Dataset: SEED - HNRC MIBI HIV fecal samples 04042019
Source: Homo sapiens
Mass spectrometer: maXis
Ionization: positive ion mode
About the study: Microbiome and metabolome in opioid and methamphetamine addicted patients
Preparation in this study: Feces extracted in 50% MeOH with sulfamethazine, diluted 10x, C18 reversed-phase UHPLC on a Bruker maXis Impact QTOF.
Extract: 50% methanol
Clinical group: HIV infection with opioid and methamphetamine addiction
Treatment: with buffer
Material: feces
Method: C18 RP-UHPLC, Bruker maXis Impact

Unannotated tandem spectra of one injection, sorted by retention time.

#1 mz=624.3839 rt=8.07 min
331.954=1
351.958=1
393.972=2
413.980=2
415.974=2
455.987=3
475.994=2
477.989=4
540.006=12
541.011=2
558.017=4
622.029=100

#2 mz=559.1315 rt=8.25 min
207.033=7
223.064=9
224.062=8
225.053=8
266.998=8
268.995=6
281.052=7
283.049=8
301.059=7
301.210=8
356.072=9
357.070=20
358.067=6
559.132=100

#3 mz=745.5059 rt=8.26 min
117.092=7
133.086=10
743.463=4
745.509=100

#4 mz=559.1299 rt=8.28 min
207.032=7
223.062=6
224.065=6
225.060=11
269.014=7
299.073=6
300.063=6
355.065=5
357.069=24
358.063=9
557.250=14
557.352=10
559.130=100

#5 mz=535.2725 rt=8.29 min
267.001=1
355.073=2
435.257=5
436.265=2
437.273=2
447.217=5
449.234=3
461.230=1
506.229=2
507.274=11
508.282=4
509.289=3
510.306=2
535.270=100

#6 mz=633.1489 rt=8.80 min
223.063=8
224.066=4
225.059=5
268.995=5
281.051=4
283.048=6
329.246=3
343.018=3
355.070=11
356.070=11
357.068=14
358.070=4
373.102=5
633.149=100

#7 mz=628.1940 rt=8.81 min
207.031=16
223.064=47
224.064=14
267.000=35
281.052=48
282.051=13
285.011=20
299.062=22
341.018=21
355.070=100
356.072=40
357.068=20
359.031=13
371.102=22

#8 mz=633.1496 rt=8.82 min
223.064=15
224.066=7
267.001=8
268.998=7
281.050=7
283.047=10
285.011=6
287.007=6
355.071=14
356.073=9
357.068=19
358.069=7
373.095=7
633.151=100

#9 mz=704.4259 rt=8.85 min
233.193=8
277.214=4
306.279=11
407.205=4
495.251=5
644.008=6
701.938=5
704.423=100

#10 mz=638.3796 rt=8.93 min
184.887=5
277.215=6
451.239=7
609.379=4
635.149=11
636.151=7
638.381=100

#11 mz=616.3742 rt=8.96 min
80.949=5
289.944=7
329.966=6
331.958=13
339.248=6
393.972=13
413.977=11
415.975=11
455.987=15
475.992=19
477.990=24
540.005=70
558.018=24
616.370=100

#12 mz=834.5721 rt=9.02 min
133.086=2
166.093=1
254.216=1
834.570=100

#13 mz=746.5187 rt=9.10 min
746.517=100

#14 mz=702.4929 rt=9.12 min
128.071=2
179.001=3
180.000=3
193.018=4
211.030=2
216.927=2
306.280=3
699.600=4
700.597=4
702.491=100

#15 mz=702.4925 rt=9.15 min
179.001=2
184.889=2
560.497=2
658.489=2
699.594=4
700.592=2
702.492=100

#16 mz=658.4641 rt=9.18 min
128.953=2
242.850=2
405.271=2
658.466=100

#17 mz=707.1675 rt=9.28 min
223.064=5
266.998=5
281.051=4
282.052=3
301.060=3
341.023=3
343.017=4
355.070=6
356.072=8
357.070=7
358.068=2
427.316=3
431.088=4
707.169=100

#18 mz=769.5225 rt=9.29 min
133.084=3
571.981=2
707.165=3
708.180=3
709.164=3
752.153=2
766.144=2
769.523=100

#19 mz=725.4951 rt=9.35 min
175.128=6
184.077=7
264.270=7
284.299=6
285.816=5
532.514=5
725.498=100

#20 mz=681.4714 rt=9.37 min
142.939=3
312.289=2
520.510=3
538.519=17
539.521=4
622.556=2
681.473=100

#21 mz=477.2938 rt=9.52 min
91.055=6
147.117=8
177.008=4
184.890=5
251.047=10
253.043=100
254.047=21
307.111=5
309.107=86
310.105=8
363.172=4
365.166=42
366.168=9
461.263=4

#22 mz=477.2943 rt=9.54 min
91.056=5
147.116=9
184.891=11
251.046=11
253.044=100
254.044=12
307.107=7
309.106=48
310.113=6
363.174=10
365.168=19
461.260=6
475.319=7

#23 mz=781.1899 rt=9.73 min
223.063=5
267.000=4
281.052=6
283.048=6
341.022=5
355.070=12
356.073=8
357.067=12
358.072=3
371.098=3
373.100=3
430.086=5
431.094=4
781.186=100

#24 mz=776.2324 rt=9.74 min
207.036=12
223.063=25
267.000=17
281.051=33
297.083=15
299.063=30
341.021=27
355.071=100
356.071=29
357.069=21
359.027=12
371.102=23
429.090=20
430.095=15

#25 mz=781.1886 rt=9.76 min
223.063=11
266.997=5
281.051=5
299.063=5
341.020=8
342.013=6
355.077=9
356.067=15
357.068=7
360.029=5
372.101=4
373.103=7
429.337=13
781.186=100

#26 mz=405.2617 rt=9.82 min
184.891=15
293.133=6
405.262=100

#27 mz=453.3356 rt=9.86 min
80.948=7
184.889=10
187.036=100
188.042=5
450.287=11
453.334=9

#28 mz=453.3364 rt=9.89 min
187.037=100
188.041=12
450.288=11
453.335=17

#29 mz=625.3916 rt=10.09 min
331.954=2
351.961=2
393.971=3
413.977=1
415.972=1
455.990=3
475.994=3
477.988=5
540.006=13
541.009=2
558.018=4
622.029=100
623.031=28
625.392=4

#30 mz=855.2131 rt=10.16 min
223.065=7
281.053=8
299.063=6
341.019=7
343.009=6
355.069=37
356.072=28
357.069=26
358.070=7
359.029=8
371.102=7
372.102=8
373.098=6
855.205=100
